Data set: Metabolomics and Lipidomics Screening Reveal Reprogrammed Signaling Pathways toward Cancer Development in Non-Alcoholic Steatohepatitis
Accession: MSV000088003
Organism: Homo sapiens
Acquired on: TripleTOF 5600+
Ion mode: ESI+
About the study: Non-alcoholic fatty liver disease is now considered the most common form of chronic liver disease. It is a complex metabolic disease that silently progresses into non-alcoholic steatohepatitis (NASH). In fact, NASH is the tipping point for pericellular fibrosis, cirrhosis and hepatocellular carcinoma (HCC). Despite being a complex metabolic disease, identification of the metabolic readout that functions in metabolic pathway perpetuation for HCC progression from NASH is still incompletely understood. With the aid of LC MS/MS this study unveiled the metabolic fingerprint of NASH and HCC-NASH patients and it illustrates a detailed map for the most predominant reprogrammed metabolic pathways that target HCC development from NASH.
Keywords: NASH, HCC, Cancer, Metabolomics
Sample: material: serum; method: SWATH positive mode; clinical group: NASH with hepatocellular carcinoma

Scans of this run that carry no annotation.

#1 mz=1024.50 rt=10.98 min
x = [1004.5208, 1021.5279, 1009.5392, 1011.5820, 1010.3273, 1022.4977, 1003.5134, 1003.0501, 1017.6144, 1020.4919, 1022.5583, 1016.4886, 1002.5455, 1015.5973, 1019.3137, 1014.3060, 1018.5259, 1020.7401]
height = [1000, 912, 665, 640, 559, 526, 520, 477, 464, 444, 423, 405, 399, 363, 361, 360, 343, 342]

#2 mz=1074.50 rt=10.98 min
x = [1060.6605, 1065.6051, 1061.6423, 1053.5677, 1059.4072, 1069.7865, 1070.5735, 1066.6333, 1064.6567, 1063.3184, 1039.4949, 1052.5847, 1067.5304, 1067.6003, 1065.3508, 1061.5425, 1058.6145, 1059.2625]
height = [1000, 792, 608, 605, 498, 464, 449, 413, 392, 359, 352, 339, 324, 306, 304, 287, 285, 284]

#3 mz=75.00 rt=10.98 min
x = [59.0496, 60.0792, 53.0016, 69.0452, 61.0405, 55.0568, 53.0393, 60.0564, 70.0628, 70.0442]
height = [1000, 146, 124, 104, 103, 70, 55, 49, 47, 42]

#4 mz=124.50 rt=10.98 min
x = [118.0876, 59.0490, 58.0656, 65.0390, 73.0663, 55.0548, 72.0823, 115.0512, 122.0977, 93.0549, 77.0381, 120.0786, 121.0306, 106.0656, 79.0554, 109.0139, 108.0808, 117.0633]
height = [1000, 585, 508, 304, 261, 229, 224, 214, 213, 204, 203, 197, 170, 166, 160, 134, 134, 133]

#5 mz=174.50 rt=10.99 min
x = [149.0226, 163.0368, 162.1116, 55.0545, 170.0957, 135.0431, 107.0477, 135.1010, 93.0695, 115.0558, 147.0713, 155.1032, 84.9601, 91.0554, 163.1244, 157.0926, 73.0650, 131.0859]
height = [1000, 994, 961, 775, 671, 643, 598, 583, 583, 511, 503, 498, 475, 468, 464, 456, 452, 446]

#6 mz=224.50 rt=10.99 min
x = [205.1563, 149.0210, 203.0603, 220.1794, 165.0513, 159.0632, 73.0626, 219.1718, 91.0528, 125.0128, 206.1605, 177.0540, 171.0977, 93.0680, 115.0533, 143.0598, 77.0375, 207.1622]
height = [1000, 976, 855, 452, 390, 367, 362, 348, 306, 297, 294, 291, 281, 262, 244, 231, 229, 229]

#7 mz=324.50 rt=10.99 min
x = [215.1170, 310.1997, 315.1329, 301.1431, 85.0271, 311.2014, 287.1299, 216.1195, 149.0869, 251.1297, 313.2189, 317.1212, 297.1249, 271.1370, 112.8944, 269.1266, 311.1321, 316.1295]
height = [1000, 784, 363, 237, 236, 182, 156, 136, 121, 107, 107, 105, 101, 100, 98, 94, 88, 88]

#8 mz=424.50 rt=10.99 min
x = [414.2980, 415.3020, 339.2668, 412.2793, 215.1258, 321.2527, 413.2769, 337.2561, 341.0182, 416.3051, 133.0913, 413.1901, 201.1631, 185.1225, 229.1577, 163.1063, 409.2258, 407.1873]
height = [1000, 324, 176, 161, 133, 91, 86, 82, 68, 61, 57, 56, 55, 55, 54, 52, 51, 51]

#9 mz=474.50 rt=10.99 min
x = [341.0173, 445.1214, 215.1263, 470.2928, 430.2964, 429.0893, 412.2861, 461.1737, 446.1192, 466.3167, 447.1168, 342.0196, 147.0637, 369.1171, 435.2566, 430.0896, 337.2509, 448.3073]
height = [1000, 749, 729, 673, 643, 635, 519, 510, 412, 353, 322, 319, 318, 301, 293, 282, 279, 278]

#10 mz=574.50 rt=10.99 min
x = [567.1847, 551.2162, 375.1747, 391.1509, 568.1880, 470.2666, 552.2200, 569.1833, 559.3521, 561.2609, 392.1576, 133.0853, 376.1855, 564.2219, 563.2453, 572.3408, 555.2653, 465.2720]
height = [1000, 464, 338, 327, 321, 172, 165, 127, 113, 104, 94, 88, 84, 80, 78, 76, 75, 73]

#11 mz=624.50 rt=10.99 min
x = [414.2984, 432.3108, 415.3026, 450.3212, 472.3023, 610.1833, 433.3122, 339.2658, 355.0675, 611.1838, 608.3438, 451.3251, 416.3051, 612.1755, 321.2554, 590.3290, 609.3383, 340.2711]
height = [1000, 466, 385, 260, 150, 148, 148, 119, 118, 98, 94, 85, 70, 64, 63, 54, 48, 46]

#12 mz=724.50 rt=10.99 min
x = [702.2628, 703.2698, 704.2592, 711.3089, 709.3292, 708.2774, 713.3500, 720.4285, 701.3709, 710.3173, 705.2457, 480.2732, 719.2311, 714.3445, 718.2485, 516.2978, 721.3183, 707.2991]
height = [1000, 527, 500, 422, 420, 360, 348, 331, 326, 288, 281, 264, 263, 255, 229, 228, 209, 207]

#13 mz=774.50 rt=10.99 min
x = [760.2133, 755.3362, 765.4828, 770.3579, 764.4803, 763.3419, 759.2344, 758.2346, 751.3582, 752.2667, 761.4242, 767.2272, 765.3764, 768.4950, 133.0868, 769.3122, 767.3541, 759.3760]
height = [1000, 959, 670, 629, 611, 611, 607, 586, 564, 528, 510, 491, 435, 414, 394, 394, 393, 392]

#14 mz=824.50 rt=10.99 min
x = [817.4360, 804.4813, 810.4191, 814.4048, 801.3972, 813.3707, 811.2136, 805.4554, 808.3884, 816.4301, 806.3804, 805.3069, 816.5306, 815.3978, 808.4841, 802.3581, 819.4056, 819.1940]
height = [1000, 801, 787, 693, 668, 578, 535, 496, 461, 458, 441, 440, 424, 421, 403, 401, 384, 366]

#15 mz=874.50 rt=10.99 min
x = [869.4076, 862.4385, 871.4340, 870.3972, 857.3939, 861.1324, 868.3414, 860.6303, 861.4425, 860.4202, 853.4607, 855.3513, 860.2078, 872.3737, 856.5505, 865.4410, 853.9606, 870.4576]
height = [1000, 662, 622, 468, 468, 450, 424, 419, 377, 361, 360, 330, 329, 301, 298, 286, 286, 273]

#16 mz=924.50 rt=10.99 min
x = [921.5026, 905.4628, 906.4617, 915.4235, 922.0020, 904.5026, 913.4494, 912.5018, 908.4658, 901.3896, 907.2563, 913.3857, 917.4310, 916.5114, 914.3925, 908.5513, 919.6526, 902.4208]
height = [1000, 662, 630, 619, 570, 548, 539, 523, 506, 502, 469, 441, 411, 410, 408, 380, 378, 362]

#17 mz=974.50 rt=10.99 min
x = [965.4758, 962.0425, 970.6081, 960.3422, 954.2352, 972.5472, 964.4800, 960.5191, 970.4628, 957.4946, 955.5079, 957.8011, 960.0905, 961.4503, 966.4131, 951.4175, 959.4911, 967.4962]
height = [1000, 799, 688, 661, 642, 567, 566, 547, 491, 486, 468, 465, 427, 409, 389, 386, 370, 353]

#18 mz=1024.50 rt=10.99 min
x = [1003.4202, 1021.5253, 1007.3496, 1011.4745, 1013.0095, 1002.1168, 1017.4944, 1006.0323, 1018.5244, 1009.5514, 1024.5094, 1020.4936, 1014.0541, 1020.5925, 1019.6564, 1008.4894, 1004.0369, 1022.8530]
height = [1000, 743, 507, 493, 493, 471, 460, 457, 441, 440, 407, 388, 385, 372, 351, 349, 348, 316]

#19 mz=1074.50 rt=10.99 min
x = [1060.6469, 1057.3978, 1062.0342, 1053.5941, 1067.6089, 1053.4734, 1071.1608, 1066.5657, 1061.4995, 1062.6395, 1063.9845, 1055.4314, 1067.1968, 1056.5018, 1063.4386, 1064.9912, 1058.8903, 1051.3696]
height = [1000, 813, 787, 786, 735, 682, 635, 632, 580, 580, 577, 550, 528, 522, 475, 472, 470, 469]

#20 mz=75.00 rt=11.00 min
x = [59.0494, 53.0030, 69.0458, 58.0653, 60.0817, 53.0393, 55.0535, 61.0384, 60.0478, 72.0793, 57.0310, 54.0001]
height = [1000, 226, 162, 103, 103, 87, 67, 65, 61, 59, 48, 41]

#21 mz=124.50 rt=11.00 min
x = [118.0851, 58.0649, 59.0483, 65.0379, 109.0093, 122.0946, 73.0641, 121.0272, 119.0878, 59.0711, 93.0676, 114.0855, 55.0539, 77.0384, 72.0798, 107.0746, 70.0652, 109.0828]
height = [1000, 790, 446, 384, 271, 251, 250, 224, 221, 188, 181, 173, 169, 164, 152, 151, 143, 135]

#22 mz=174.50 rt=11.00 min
x = [149.0222, 162.1098, 171.1003, 115.0530, 135.0430, 91.0524, 170.0952, 149.1130, 161.0642, 163.1182, 73.0643, 92.0500, 157.0884, 156.0673, 161.1003, 165.1226, 133.0676, 123.1168]
height = [1000, 741, 702, 550, 543, 513, 456, 426, 415, 402, 400, 381, 381, 376, 371, 357, 351, 350]

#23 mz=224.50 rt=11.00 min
x = [205.1592, 149.0223, 203.0626, 159.0647, 220.1821, 206.1673, 219.1755, 143.0619, 131.0847, 125.0148, 207.1706, 151.1120, 119.0858, 197.1170, 171.1025, 217.1081, 133.1003, 55.0545]
height = [1000, 778, 639, 393, 295, 292, 252, 247, 241, 240, 239, 229, 221, 216, 212, 203, 197, 188]

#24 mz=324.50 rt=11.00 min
x = [215.1183, 310.2029, 315.1342, 301.1513, 216.1205, 85.0271, 311.2047, 316.1386, 199.1708, 251.1249, 302.1562, 187.1238, 293.2124, 190.0849, 241.0985, 308.2101, 269.1286, 213.1081]
height = [1000, 808, 500, 222, 217, 191, 177, 171, 142, 138, 138, 135, 114, 107, 97, 96, 96, 94]

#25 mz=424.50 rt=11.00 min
x = [414.3000, 415.3021, 339.2674, 412.2903, 321.2592, 215.1261, 337.2534, 340.2680, 215.1799, 413.2850, 403.1985, 409.2260, 419.1570]
height = [1000, 345, 179, 119, 115, 93, 73, 64, 53, 52, 49, 43, 42]

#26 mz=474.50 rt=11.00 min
x = [430.2919, 445.1215, 341.0171, 429.0899, 412.2823, 215.1262, 470.2913, 461.1785, 446.1204, 414.2987, 221.0852, 415.3008, 453.2621, 147.0646, 430.0912, 342.0168, 459.1705, 466.3260]
height = [1000, 771, 728, 637, 525, 514, 473, 418, 345, 329, 319, 266, 265, 247, 240, 232, 228, 223]

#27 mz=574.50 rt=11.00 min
x = [567.1870, 391.1545, 568.1950, 551.2192, 375.1816, 470.2686, 552.2184, 569.1896, 557.2017, 471.2634, 565.3986, 393.1564, 560.2780, 553.3021, 376.1854, 563.2487, 564.3517, 547.3286]
height = [1000, 504, 359, 335, 323, 276, 194, 178, 121, 110, 105, 100, 96, 96, 92, 91, 91, 79]

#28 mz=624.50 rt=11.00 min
x = [414.2998, 432.3111, 415.3042, 450.3221, 472.3019, 433.3136, 339.2680, 451.3247, 608.3488, 610.1827, 416.3046, 355.0692, 611.1890, 321.2561]
height = [1000, 432, 339, 282, 165, 147, 120, 118, 89, 80, 69, 66, 64, 58]

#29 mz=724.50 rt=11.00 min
x = [702.2714, 703.2773, 719.2406, 720.4375, 709.3372, 701.3630, 708.2844, 713.3552, 718.2539, 704.2679, 526.2310, 687.2067, 715.3339, 711.3265, 707.3244, 717.3840, 705.2940, 710.3800]
height = [1000, 423, 341, 318, 281, 275, 261, 257, 239, 211, 188, 181, 180, 179, 178, 175, 173, 154]

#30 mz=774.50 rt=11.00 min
x = [764.4588, 759.2265, 757.3570, 758.2076, 763.3517, 765.3309, 724.2442, 751.3556, 760.2374, 763.2654, 760.3254, 752.3245, 765.4523, 768.4451, 755.4572, 753.3273, 740.2396, 708.2719]
height = [1000, 710, 675, 559, 483, 317, 311, 302, 296, 295, 295, 293, 285, 274, 272, 271, 269, 254]

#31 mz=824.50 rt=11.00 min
x = [816.1341, 815.4100, 803.4026, 817.4211, 806.4039, 802.3990, 809.3839, 801.4006, 822.4809, 809.2573, 812.3999, 804.4634, 811.3313, 819.3360, 807.4117, 808.4514, 708.2783, 740.2139]
height = [1000, 913, 906, 831, 758, 729, 701, 699, 678, 616, 588, 584, 560, 560, 556, 555, 548, 533]

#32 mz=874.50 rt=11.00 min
x = [861.4413, 855.3549, 871.4234, 868.4783, 798.1713, 859.3627, 851.3280, 865.4380, 857.4341, 857.3790, 860.5232, 869.9280, 853.5380, 858.4598, 859.4487, 869.3866, 866.5033, 851.4323]
height = [1000, 976, 679, 676, 670, 631, 603, 565, 542, 542, 522, 521, 519, 499, 477, 438, 434, 410]

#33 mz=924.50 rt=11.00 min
x = [913.4473, 906.4702, 917.4553, 914.4496, 903.4508, 921.4935, 915.4126, 901.4067, 915.2672, 921.3615, 917.3411, 907.3340, 909.5352, 905.4634, 910.3455, 902.5392, 918.4444, 912.5065]
height = [1000, 681, 635, 582, 561, 552, 517, 465, 463, 432, 431, 430, 429, 415, 396, 361, 333, 333]

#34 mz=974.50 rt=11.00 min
x = [971.4865, 951.4911, 963.4990, 965.5422, 967.5880, 964.4881, 952.3693, 955.3912, 959.4726, 967.5041, 969.4551, 956.5605, 969.0843, 968.4489, 972.5872, 960.0953, 972.4805, 970.5934]
height = [1000, 875, 836, 765, 722, 626, 621, 600, 508, 490, 489, 462, 443, 420, 417, 415, 397, 371]

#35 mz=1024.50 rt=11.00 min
x = [1021.5372, 1019.8954, 1007.5415, 1016.6486, 1018.5640, 1020.3961, 1007.3656, 1007.9959, 992.1523, 1011.4530, 1009.5350, 1020.5502, 1015.4122, 1006.5512, 782.2479, 1022.5394, 1003.4809, 1005.4203]
height = [1000, 768, 615, 523, 521, 491, 473, 441, 437, 376, 358, 358, 357, 356, 315, 311, 309, 291]

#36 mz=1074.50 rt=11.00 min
x = [1055.4863, 1060.6465, 1061.5319, 1053.5990, 1071.5109, 1067.4877, 1063.3994, 1060.5270, 1058.5437, 1054.3601, 1044.6152, 1054.5916, 1065.5951, 1067.8251, 1056.3466, 1051.5601, 1067.3629, 1067.6644]
height = [1000, 759, 638, 621, 581, 526, 503, 501, 465, 423, 421, 405, 387, 387, 385, 384, 370, 348]

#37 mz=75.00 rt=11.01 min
x = [59.0480, 53.0380, 60.0486, 53.0003, 70.0655, 69.0412, 61.0256, 51.0218, 55.0530, 68.0470, 60.0799, 50.0143]
height = [1000, 124, 123, 114, 114, 96, 95, 87, 82, 67, 58, 43]

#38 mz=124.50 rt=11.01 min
x = [118.0863, 59.0498, 58.0640, 73.0647, 108.0793, 121.0294, 72.0818, 114.0941, 91.0550, 119.0890, 107.0721, 65.0366, 79.0514, 58.0322, 92.0516, 122.0980, 85.0583, 106.0648]
height = [1000, 413, 386, 351, 282, 276, 206, 177, 174, 150, 148, 143, 142, 132, 131, 126, 110, 105]

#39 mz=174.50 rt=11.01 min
x = [149.0233, 135.1084, 151.1075, 163.0366, 160.1075, 135.0444, 170.0954, 143.0759, 162.1114, 93.0638, 167.1029, 153.0641, 121.0936, 133.1030, 171.0984, 154.0645, 68.9943, 91.0525]
height = [1000, 526, 450, 431, 390, 370, 351, 333, 333, 317, 311, 311, 298, 279, 278, 252, 248, 230]

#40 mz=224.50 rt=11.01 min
x = [205.1588, 149.0237, 203.0623, 220.1813, 159.0667, 129.0679, 119.0847, 165.0567, 161.0995, 216.1127, 217.1095, 145.1004, 143.0603, 219.1746, 209.1505, 171.1032, 206.1601, 207.1633]
height = [1000, 716, 360, 327, 286, 241, 210, 210, 186, 185, 173, 156, 154, 153, 149, 147, 145, 144]

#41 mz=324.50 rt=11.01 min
x = [215.1180, 310.2029, 315.1320, 311.2048, 216.1207, 85.0278, 301.1330, 269.1257, 317.1209, 316.1380, 287.1368, 133.0861, 241.1288, 213.1104, 321.2594, 174.0914, 159.0756, 185.1147]
height = [1000, 664, 607, 301, 273, 203, 183, 137, 135, 118, 116, 111, 104, 100, 96, 96, 93, 93]

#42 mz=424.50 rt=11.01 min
x = [414.3027, 415.3076, 339.2711, 321.2596, 412.2888, 215.1774, 201.1628, 215.1304, 185.1249, 416.3054, 133.0960, 161.1321, 413.2898, 238.1459, 175.1478, 163.1136]
height = [1000, 351, 208, 126, 82, 71, 68, 63, 51, 50, 45, 44, 43, 43, 42, 40]

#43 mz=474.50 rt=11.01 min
x = [341.0204, 445.1171, 430.2952, 215.1288, 429.0914, 414.3010, 461.1748, 470.2975, 343.0186, 412.2859, 462.1639, 466.3213, 415.3109, 446.1212, 147.0650, 221.0843, 342.0237, 453.2705]
height = [1000, 922, 718, 615, 579, 509, 499, 499, 354, 353, 353, 348, 340, 338, 313, 313, 311, 302]

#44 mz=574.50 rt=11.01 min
x = [567.1865, 568.1840, 375.1793, 391.1517, 551.2162, 470.2672, 569.1935, 564.3566, 569.2927, 552.2097, 559.2585, 566.3367, 555.2690, 563.2820, 561.3451, 557.2632, 571.2717, 376.1879]
height = [1000, 426, 412, 365, 325, 236, 179, 128, 119, 117, 115, 115, 115, 109, 104, 103, 93, 92]

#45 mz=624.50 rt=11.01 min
x = [414.3007, 432.3112, 415.3053, 450.3213, 433.3153, 472.3056, 451.3225, 339.2683, 416.3050, 608.3470, 321.2581, 355.0692, 610.1830, 611.1804]
height = [1000, 478, 396, 305, 185, 137, 116, 110, 62, 61, 60, 59, 54, 50]

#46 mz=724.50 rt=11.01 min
x = [702.2670, 703.2788, 708.2786, 526.2362, 719.2256, 704.2664, 713.3057, 709.2905, 711.2948, 718.2618, 706.4062, 721.3401, 714.3320, 687.1971, 527.2374, 720.4444, 715.3146, 701.3752]
height = [1000, 403, 398, 379, 356, 297, 259, 252, 252, 198, 181, 178, 177, 149, 139, 137, 131, 130]

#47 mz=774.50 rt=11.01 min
x = [764.4507, 758.2211, 770.3996, 759.2099, 755.3519, 769.4364, 761.4219, 772.4136, 753.3845, 724.2392, 754.3817, 771.3167, 771.4058, 761.2355, 757.3616, 768.2523, 768.4316, 763.3383]
height = [1000, 613, 545, 525, 509, 472, 442, 403, 398, 388, 367, 359, 358, 343, 339, 313, 301, 299]

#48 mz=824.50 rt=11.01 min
x = [801.3801, 807.3891, 819.4625, 815.4058, 810.4442, 820.3959, 814.3782, 817.4406, 803.3968, 816.1594, 809.4319, 800.3917, 808.4872, 811.3510, 807.4913, 817.3594, 802.4714, 816.3204]
height = [1000, 793, 610, 521, 515, 450, 449, 418, 394, 383, 381, 377, 364, 346, 345, 345, 343, 329]

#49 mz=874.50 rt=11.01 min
x = [856.1367, 860.4049, 853.2781, 868.5278, 852.4341, 860.5375, 871.4015, 798.1685, 858.1490, 857.3582, 870.4381, 861.4385, 863.0263, 859.4274, 814.1774, 799.1682, 870.3810, 866.1772]
height = [1000, 838, 702, 650, 619, 603, 588, 541, 521, 521, 503, 502, 501, 499, 427, 400, 375, 375]

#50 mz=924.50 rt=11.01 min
x = [903.4753, 914.4414, 906.2079, 917.4670, 905.4627, 913.4357, 911.4088, 905.3522, 915.4407, 910.5495, 921.4635, 922.4943, 909.3298, 901.4622, 905.5511, 914.5640, 918.4827, 920.4501]
height = [1000, 892, 854, 837, 833, 808, 800, 797, 780, 742, 723, 692, 690, 572, 546, 519, 516, 459]

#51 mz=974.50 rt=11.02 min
x = [965.5242, 963.4887, 966.5167, 956.5312, 967.5312, 955.5294, 971.3954, 969.3701, 955.0521, 972.6237, 961.4736, 967.3492, 964.1126, 962.5403, 966.6376, 970.3083, 957.3788, 955.4296]
height = [1000, 594, 594, 589, 547, 545, 530, 529, 524, 517, 498, 471, 391, 371, 342, 328, 325, 308]

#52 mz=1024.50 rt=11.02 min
x = [1009.5635, 1020.4943, 1013.5491, 1021.9909, 1017.9005, 1007.5566, 1017.5906, 1021.3715, 1006.0219, 1008.3695, 1022.6246, 1000.5345, 996.5784, 1007.3563, 1011.4372, 1010.0093, 1020.3833, 1006.4972]
height = [1000, 979, 887, 809, 782, 722, 671, 668, 667, 642, 614, 606, 604, 558, 556, 553, 503, 501]

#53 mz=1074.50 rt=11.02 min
x = [1067.5455, 1060.6509, 1054.5417, 664.3394, 1069.5575, 1072.4696, 1058.7439, 1059.4425, 1071.3669, 1067.4403, 1059.5713, 1055.4839, 1071.4617, 1061.9575, 1050.9191, 1053.5870, 1070.3740, 1068.4159]
height = [1000, 969, 683, 607, 602, 574, 569, 566, 544, 516, 514, 513, 487, 453, 426, 426, 398, 398]

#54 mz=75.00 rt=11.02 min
x = [59.0484, 61.0283, 69.0450, 60.0486, 53.0014, 70.0650]
height = [1000, 159, 126, 125, 111, 73]

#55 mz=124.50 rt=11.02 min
x = [118.0853, 58.0641, 59.0480, 73.0642, 65.0366, 91.0529, 59.0714, 70.0636, 115.0606, 110.0904, 72.0789, 121.0799, 121.0260, 93.0567, 77.0377, 67.0513, 114.0918, 80.0495]
height = [1000, 629, 516, 410, 389, 297, 232, 225, 212, 206, 199, 186, 179, 170, 168, 162, 159, 158]

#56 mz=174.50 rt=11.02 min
x = [149.0241, 162.1152, 73.0649, 107.0829, 171.0997, 157.0904, 156.0803, 163.0439, 81.0697, 172.0995, 135.0461, 115.0555, 151.1056, 55.0551, 77.0395, 93.0692, 155.0805, 135.1062]
height = [1000, 535, 476, 446, 438, 435, 391, 388, 359, 357, 354, 325, 321, 320, 304, 304, 299, 292]

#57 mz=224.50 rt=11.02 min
x = [205.1584, 149.0238, 159.0654, 203.0620, 220.1859, 165.0592, 171.1026, 207.1690, 216.1132, 219.1745, 217.1118, 217.1714, 119.0841, 158.0310, 145.0995, 143.0645, 151.1115, 177.1273]
height = [1000, 652, 476, 378, 276, 264, 230, 220, 190, 187, 176, 166, 163, 162, 160, 159, 155, 154]

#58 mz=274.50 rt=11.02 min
x = [149.0243, 150.0284, 205.0852, 85.0286, 121.0298, 201.0489]
height = [1000, 106, 71, 54, 47, 43]

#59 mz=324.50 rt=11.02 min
x = [215.1166, 310.1996, 315.1329, 301.1304, 283.1049, 317.1240, 311.2026, 255.1128, 316.1298, 85.0260, 216.1194, 187.1174, 313.2436, 302.1283, 269.1262, 133.0847, 169.0844, 284.1374]
height = [1000, 763, 331, 236, 200, 192, 188, 187, 185, 175, 174, 157, 129, 127, 117, 110, 109, 109]

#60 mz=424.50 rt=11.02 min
x = [414.2999, 415.3038, 339.2656, 321.2555, 215.1274, 416.3044, 215.1786, 133.0974, 412.2838, 413.2795, 185.1267, 201.1621, 199.1467, 340.2715, 417.1571, 409.2471, 213.1658, 161.1300]
height = [1000, 329, 182, 104, 96, 72, 61, 54, 53, 52, 50, 49, 49, 48, 44, 43, 42, 41]
